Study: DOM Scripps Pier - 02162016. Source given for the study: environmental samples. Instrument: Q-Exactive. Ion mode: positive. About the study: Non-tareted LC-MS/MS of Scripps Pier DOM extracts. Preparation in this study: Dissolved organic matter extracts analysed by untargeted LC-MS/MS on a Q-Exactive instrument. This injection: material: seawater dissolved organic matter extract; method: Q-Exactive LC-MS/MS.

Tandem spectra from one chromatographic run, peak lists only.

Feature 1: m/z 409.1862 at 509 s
93.070 = 25
107.086 = 31
109.065 = 31
119.085 = 29
123.080 = 25
143.086 = 24
157.101 = 31
171.117 = 29
173.096 = 24
201.092 = 27
211.113 = 27
215.107 = 42
225.128 = 32
229.123 = 38
239.107 = 30
243.101 = 29
243.138 = 29
253.125 = 27
257.117 = 41
271.133 = 46
285.117 = 30
285.148 = 29
289.143 = 29
299.127 = 56
299.163 = 30
303.122 = 32
303.159 = 24
313.143 = 29
313.180 = 23
317.138 = 49
331.154 = 42
345.135 = 41
349.166 = 32
359.147 = 34
377.158 = 55
409.189 = 100

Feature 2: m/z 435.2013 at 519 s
81.070 = 64
93.070 = 67
95.049 = 79
95.086 = 76
107.086 = 100
109.065 = 72
109.101 = 60
119.085 = 85
121.065 = 64
123.081 = 71
135.080 = 63
145.101 = 71
157.101 = 68
159.117 = 61
161.096 = 80
173.096 = 79
189.091 = 59
195.117 = 69
209.132 = 69
213.127 = 63
225.128 = 64
227.107 = 61
241.123 = 71
255.138 = 77
283.132 = 78
297.149 = 86
311.164 = 57
315.123 = 61
325.143 = 79
329.174 = 59
339.160 = 68
343.154 = 67
357.170 = 94
385.163 = 69
403.178 = 97
417.183 = 70

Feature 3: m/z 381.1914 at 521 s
105.070 = 13
107.086 = 12
109.065 = 13
119.086 = 13
135.080 = 13
145.101 = 16
151.097 = 12
159.117 = 12
161.096 = 15
173.096 = 13
175.112 = 12
177.092 = 12
187.112 = 15
201.091 = 12
201.128 = 16
211.113 = 12
215.107 = 20
225.128 = 13
229.087 = 18
229.122 = 17
243.101 = 13
243.138 = 21
257.116 = 15
271.098 = 13
271.133 = 18
275.128 = 13
285.148 = 16
289.113 = 15
289.141 = 17
303.159 = 21
317.138 = 12
321.170 = 12
331.154 = 14
349.125 = 13
349.166 = 23
381.187 = 100

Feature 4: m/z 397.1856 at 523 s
81.070 = 30
95.086 = 26
105.070 = 25
107.086 = 31
109.065 = 34
119.086 = 30
121.101 = 28
123.080 = 31
135.080 = 26
149.096 = 25
157.101 = 28
159.081 = 25
161.097 = 27
171.117 = 30
185.096 = 30
187.112 = 25
199.112 = 30
203.107 = 28
213.092 = 27
215.107 = 29
217.086 = 27
217.123 = 43
227.107 = 35
231.102 = 42
231.138 = 27
241.124 = 30
245.117 = 42
259.132 = 47
273.112 = 37
277.144 = 24
287.128 = 53
305.139 = 34
319.154 = 41
333.134 = 29
347.151 = 30
397.191 = 100

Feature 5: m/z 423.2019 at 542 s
93.070 = 48
95.049 = 49
95.086 = 61
105.070 = 54
107.085 = 52
109.065 = 53
119.086 = 57
121.101 = 52
123.080 = 48
133.101 = 46
135.081 = 44
145.102 = 61
149.096 = 51
157.101 = 51
159.081 = 49
171.117 = 50
173.096 = 64
183.117 = 54
187.111 = 47
201.091 = 49
213.127 = 45
225.128 = 55
229.123 = 56
243.138 = 71
253.123 = 52
257.118 = 47
271.133 = 68
285.112 = 45
285.148 = 67
313.143 = 100
327.159 = 45
331.154 = 75
341.141 = 48
345.170 = 57
373.165 = 48
391.177 = 67

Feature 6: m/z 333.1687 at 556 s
81.070 = 6
95.086 = 6
107.086 = 6
109.101 = 7
119.086 = 8
133.101 = 7
135.080 = 7
145.101 = 7
157.102 = 9
161.096 = 6
171.117 = 9
173.133 = 6
185.096 = 7
185.133 = 10
199.112 = 8
213.091 = 5
213.127 = 10
227.108 = 7
227.144 = 7
231.138 = 7
241.123 = 9
245.154 = 6
255.138 = 15
259.133 = 8
269.190 = 5
273.112 = 10
273.149 = 14
273.184 = 5
287.164 = 7
287.195 = 7
297.184 = 6
301.107 = 7
301.143 = 15
315.159 = 11
315.195 = 15
333.168 = 100

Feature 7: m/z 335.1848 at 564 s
93.070 = 32
95.086 = 33
105.070 = 33
107.086 = 46
109.065 = 32
109.101 = 33
119.086 = 44
121.101 = 31
123.081 = 36
133.101 = 35
139.076 = 46
145.101 = 37
159.081 = 34
159.117 = 34
171.117 = 33
173.096 = 45
187.112 = 41
197.133 = 35
201.091 = 38
201.128 = 38
215.107 = 55
215.143 = 35
229.123 = 35
243.101 = 50
243.138 = 49
257.154 = 66
261.148 = 35
275.128 = 52
275.164 = 63
285.148 = 48
289.179 = 34
303.122 = 42
303.158 = 98
317.174 = 55
317.211 = 36
335.183 = 100

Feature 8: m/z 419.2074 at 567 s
81.070 = 23
93.070 = 20
95.086 = 23
105.070 = 19
107.086 = 24
109.065 = 26
109.101 = 19
119.086 = 28
121.101 = 23
133.101 = 19
145.101 = 22
147.081 = 19
149.023 = 29
149.096 = 19
159.080 = 18
159.117 = 22
161.096 = 23
171.117 = 23
173.096 = 20
185.133 = 18
187.112 = 19
199.113 = 19
239.144 = 20
255.138 = 20
267.138 = 24
281.154 = 30
309.147 = 17
327.123 = 18
327.158 = 19
341.175 = 32
355.154 = 18
369.168 = 19
373.201 = 21
387.183 = 24
401.190 = 20
419.209 = 100

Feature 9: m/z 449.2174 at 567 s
81.070 = 46
91.054 = 37
93.070 = 37
95.049 = 48
95.086 = 45
105.070 = 40
107.086 = 57
109.065 = 46
109.101 = 44
119.086 = 67
121.065 = 44
121.101 = 52
123.080 = 46
133.101 = 45
135.080 = 45
143.086 = 38
145.102 = 58
147.080 = 37
149.096 = 37
157.101 = 38
159.118 = 46
161.096 = 36
171.117 = 33
173.096 = 38
177.091 = 46
183.117 = 36
195.102 = 50
203.107 = 37
227.107 = 39
255.138 = 36
283.133 = 39
297.148 = 37
339.159 = 36
357.169 = 34
413.154 = 63
417.191 = 100

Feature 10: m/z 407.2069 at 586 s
83.050 = 26
93.070 = 25
95.049 = 30
95.085 = 32
97.101 = 36
107.086 = 50
109.065 = 32
109.101 = 26
119.086 = 30
121.101 = 34
123.081 = 29
133.101 = 35
135.080 = 34
145.101 = 34
147.081 = 27
149.096 = 26
159.117 = 26
161.096 = 28
171.117 = 27
185.096 = 27
199.112 = 28
203.107 = 27
227.107 = 28
227.145 = 26
237.129 = 25
255.138 = 34
269.154 = 33
283.132 = 35
297.148 = 39
315.159 = 34
329.174 = 40
343.154 = 27
347.186 = 35
357.168 = 38
375.181 = 52
407.204 = 100
